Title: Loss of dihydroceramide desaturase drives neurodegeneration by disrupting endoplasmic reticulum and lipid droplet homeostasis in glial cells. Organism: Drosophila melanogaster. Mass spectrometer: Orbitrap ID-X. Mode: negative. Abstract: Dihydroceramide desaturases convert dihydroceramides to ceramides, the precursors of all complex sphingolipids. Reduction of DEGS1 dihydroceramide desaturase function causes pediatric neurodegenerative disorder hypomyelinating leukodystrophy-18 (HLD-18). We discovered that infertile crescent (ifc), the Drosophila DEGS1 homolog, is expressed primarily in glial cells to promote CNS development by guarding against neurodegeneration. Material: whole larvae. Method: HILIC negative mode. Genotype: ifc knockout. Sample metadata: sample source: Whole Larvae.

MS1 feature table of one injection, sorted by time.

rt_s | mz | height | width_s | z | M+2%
386 | 260.059 | 1.6e4 | 6 | - | -
386 | 446.151 | 1.2e4 | 8 | 1 | -
386 | 229.012 | 1.0e5 | 7 | - | -
386 | 130.087 | 8.8e4 | 4 | - | -
386 | 117.019 | 8.5e4 | 5 | - | -
386 | 180.067 | 4.4e4 | 12 | 1 | -
386 | 133.014 | 4.0e4 | 6 | - | -
386 | 90.010 | 3.6e4 | 27 | - | -
386 | 83.014 | 1.7e4 | 9 | - | -
386 | 203.067 | 1.7e4 | 6 | - | -
387 | 119.025 | 3.7e4 | 26 | - | -
387 | 113.024 | 3.0e4 | 12 | - | -
387 | 489.148 | 2.5e4 | 5 | - | -
387 | 487.180 | 2.4e4 | 6 | - | -
387 | 73.029 | 2.2e4 | 9 | - | -
387 | 87.009 | 2.1e4 | 17 | - | -
387 | 97.030 | 1.3e4 | 9 | - | -
387 | 89.025 | 1.0e5 | 3 | - | -
388 | 99.020 | 6.1e4 | 14 | - | -
388 | 179.056 | 5.5e4 | 7 | 1 | -
388 | 513.125 | 2.6e4 | 2 | - | -
388 | 163.025 | 2.3e4 | 6 | - | -
388 | 683.227 | 1.4e4 | 5 | - | -
389 | 91.030 | 4.9e4 | 4 | - | -
389 | 143.035 | 4.1e4 | 10 | 1 | -
389 | 98.025 | 3.3e4 | 43 | 1 | -
389 | 202.012 | 1.8e4 | 4 | - | -
389 | 131.035 | 1.2e4 | 11 | - | -
390 | 540.056 | 2.2e4 | 7 | - | -
390 | 243.039 | 2.2e4 | 5 | - | -
390 | 556.166 | 4.0e4 | 6 | 1 | 11
390 | 122.907 | 1.8e4 | 7 | - | -
391 | 429.105 | 1.3e4 | 5 | - | -
392 | 101.024 | 1.3e5 | 8 | - | -
392 | 152.996 | 2.0e4 | 7 | - | -
392 | 128.035 | 1.3e5 | 3 | - | -
392 | 268.984 | 3.4e4 | 8 | - | -
392 | 131.046 | 2.0e4 | 4 | - | -
392 | 214.055 | 1.7e4 | 6 | - | -
392 | 475.990 | 1.4e4 | 7 | - | -
392 | 118.951 | 1.4e4 | 15 | - | -
393 | 215.052 | 1.6e5 | 8 | 1 | 2
393 | 294.083 | 5.2e4 | 10 | 1 | -
393 | 274.105 | 2.9e4 | 9 | - | -
393 | 440.089 | 2.9e4 | 8 | - | -
393 | 174.947 | 2.4e4 | 12 | - | -
393 | 140.012 | 1.3e4 | 8 | - | -
393 | 538.066 | 1.2e4 | 8 | - | -
393 | 723.035 | 1.2e4 | 4 | - | -
394 | 194.952 | 1.5e4 | 5 | - | -
394 | 96.977 | 1.4e4 | 5 | - | -
394 | 475.991 | 1.3e4 | 6 | - | -
394 | 821.016 | 1.2e4 | 6 | - | -
394 | 507.980 | 1.2e5 | 7 | 1 | -
394 | 98.974 | 6.6e4 | 4 | - | -
394 | 605.957 | 6.1e4 | 5 | - | -
394 | 703.936 | 2.9e4 | 7 | - | -
394 | 410.002 | 2.6e4 | 5 | - | -
394 | 211.001 | 1.7e4 | 14 | - | -
395 | 635.040 | 1.9e4 | 4 | - | -
395 | 410.003 | 1.5e4 | 6 | - | -
395 | 216.928 | 2.3e4 | 11 | - | -
395 | 356.014 | 1.2e4 | 5 | - | -
396 | 488.877 | 1.7e4 | 8 | - | -
396 | 98.974 | 6.5e4 | 6 | - | -
396 | 294.928 | 2.0e4 | 8 | - | -
397 | 390.900 | 8.8e4 | 7 | - | -
397 | 605.959 | 5.0e4 | 5 | 1 | -
397 | 196.951 | 4.4e4 | 8 | - | -
397 | 766.110 | 3.4e4 | 9 | - | -
397 | 412.883 | 1.8e4 | 7 | - | -
398 | 80.963 | 1.5e4 | 12 | - | -
398 | 488.879 | 1.7e4 | 6 | - | -
398 | 254.698 | 1.5e4 | 7 | - | -
398 | 194.953 | 1.3e4 | 6 | - | -
399 | 382.550 | 4.8e4 | 7 | 2 | -
399 | 398.026 | 4.7e4 | 4 | 1 | -
399 | 635.042 | 2.2e4 | 6 | - | -
399 | 71.014 | 1.5e4 | 3 | - | -
399 | 314.905 | 1.4e4 | 11 | - | -
399 | 99.020 | 4.7e4 | 2 | - | -
399 | 289.038 | 1.6e4 | 7 | - | -
399 | 198.918 | 1.4e4 | 12 | - | -
400 | 94.981 | 2.0e5 | 3 | - | -
400 | 101.024 | 9.1e4 | 3 | - | -
400 | 74.025 | 3.9e4 | 3 | - | -
400 | 239.017 | 1.7e4 | 7 | - | -
401 | 300.049 | 1.5e5 | 8 | 1 | -
401 | 91.030 | 3.7e4 | 3 | - | -
401 | 766.112 | 2.4e4 | 4 | - | -
401 | 130.087 | 6.4e4 | 2 | - | -
401 | 398.026 | 3.9e4 | 4 | - | -
402 | 71.014 | 5.1e4 | 3 | - | -
402 | 141.021 | 4.7e4 | 7 | - | -
402 | 113.024 | 2.3e4 | 5 | - | -
403 | 135.019 | 1.1e5 | 2 | - | -
403 | 445.017 | 4.8e4 | 5 | 1 | -
403 | 119.025 | 3.2e4 | 4 | - | -
403 | 119.035 | 1.7e4 | 7 | - | -
403 | 72.993 | 1.7e4 | 4 | - | -
